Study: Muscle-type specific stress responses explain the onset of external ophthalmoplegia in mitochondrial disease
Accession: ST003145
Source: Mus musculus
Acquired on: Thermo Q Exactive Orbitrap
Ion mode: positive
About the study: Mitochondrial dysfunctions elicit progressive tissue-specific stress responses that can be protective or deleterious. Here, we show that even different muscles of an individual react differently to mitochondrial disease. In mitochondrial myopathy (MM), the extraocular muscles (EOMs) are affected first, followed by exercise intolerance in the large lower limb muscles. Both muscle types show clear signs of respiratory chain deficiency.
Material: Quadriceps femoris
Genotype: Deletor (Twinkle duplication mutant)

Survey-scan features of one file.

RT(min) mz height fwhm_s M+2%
15.82 176.962 1.4e5 31 -
15.84 123.040 2.5e6 185 -
15.88 61.040 1.1e6 7 -
15.94 114.066 2.5e6 7 -
15.96 136.022 3.8e5 30 -
16.04 83.060 1.3e6 6 -
16.06 104.071 1.3e6 19 -
16.14 255.098 2.8e5 28 -
16.16 100.112 1.4e5 62 -
16.18 59.061 1.7e6 12 -
16.22 90.055 6.7e5 55 -
16.24 114.066 2.8e6 17 -
16.24 59.061 1.9e6 8 -
16.24 83.060 1.4e6 22 -
16.24 95.060 1.9e5 38 -
16.32 72.081 5.2e5 39 -
16.32 139.123 4.2e5 10 -
16.38 137.046 4.5e5 8 -
16.40 112.087 2.9e6 26 -
16.40 123.055 1.7e6 82 -
16.40 59.061 1.7e6 5 -
16.40 104.071 1.6e6 22 -
16.40 136.022 4.5e5 65 -
16.44 137.071 3.5e5 7 -
16.50 59.061 1.8e6 20 -
16.54 137.071 1.2e6 6 -
16.62 114.066 2.4e6 11 -
16.62 203.007 1.3e6 56 14
16.62 83.060 1.2e6 31 -
16.62 139.018 2.7e5 238 -
16.62 260.997 1.9e5 92 -
16.62 221.017 1.5e5 174 -
16.62 218.984 1.4e5 19 -
16.62 291.640 1.4e5 8 -
16.68 137.071 2.4e6 16 -
16.92 114.066 2.5e6 14 -
16.92 123.055 1.5e6 26 -
16.92 104.071 1.4e6 20 -
16.92 61.040 1.3e6 35 -
16.92 137.046 4.2e5 71 -
16.92 212.087 1.4e5 10 -
17.04 114.066 2.3e6 8 -
17.04 104.071 1.3e6 8 -
17.04 90.055 6.1e5 7 -
17.20 114.066 1.8e6 6 -
17.20 104.071 1.0e6 6 -
17.24 284.197 6.1e5 275 -
17.26 59.061 1.6e6 6 -
17.32 104.071 1.4e6 14 -
17.32 123.055 1.3e6 7 -
17.48 114.066 2.5e6 18 -
17.48 123.055 1.4e6 32 -
17.48 61.040 1.3e6 26 -
17.48 83.060 1.0e6 42 -
17.48 112.087 1.0e6 12 -
17.48 90.055 6.4e5 60 -
17.50 139.123 4.6e5 22 -
17.64 112.087 6.7e5 16 -
17.82 104.071 1.1e6 19 -
17.86 114.066 2.2e6 22 -
17.96 59.061 1.6e6 8 -
17.96 61.040 1.4e6 24 -
17.96 112.087 6.8e5 17 -
18.00 123.040 2.4e6 29 -
18.00 137.046 3.6e5 190 -
18.06 114.066 2.7e6 31 -
18.06 59.061 1.8e6 13 -
18.06 104.071 1.5e6 25 -
18.06 123.055 1.5e6 12 -
18.06 139.123 4.5e5 22 -
18.12 83.060 8.8e5 14 -
18.12 139.123 4.2e5 5 -
18.22 139.123 4.4e5 14 -
18.38 61.040 1.5e6 48 -
18.38 123.055 1.5e6 20 -
18.38 104.071 1.3e6 8 -
18.38 83.060 8.5e5 8 -
18.38 136.022 4.0e5 63 -
18.46 104.071 1.5e6 47 -
18.46 90.055 6.6e5 54 -
18.46 139.123 4.9e5 5 -
18.46 136.022 4.1e5 7 -
18.48 59.061 1.8e6 18 -
18.54 59.061 1.7e6 7 -
18.76 82.014 2.8e5 443 -
18.80 75.100 3.7e5 11 -
18.80 212.085 1.5e5 87 -
18.82 139.123 5.0e5 22 -
18.82 160.076 2.3e5 62 -
18.82 197.017 2.0e5 175 -
18.90 139.123 4.5e5 5 -
18.92 114.066 2.5e6 12 -
18.92 59.061 1.6e6 6 -
19.04 139.123 4.9e5 17 -
19.06 136.022 4.4e5 44 -
19.08 59.061 1.7e6 11 -
19.08 123.055 1.6e6 73 -
19.08 61.040 1.4e6 12 -
19.08 112.087 3.7e5 42 -
19.20 83.060 7.9e5 23 -
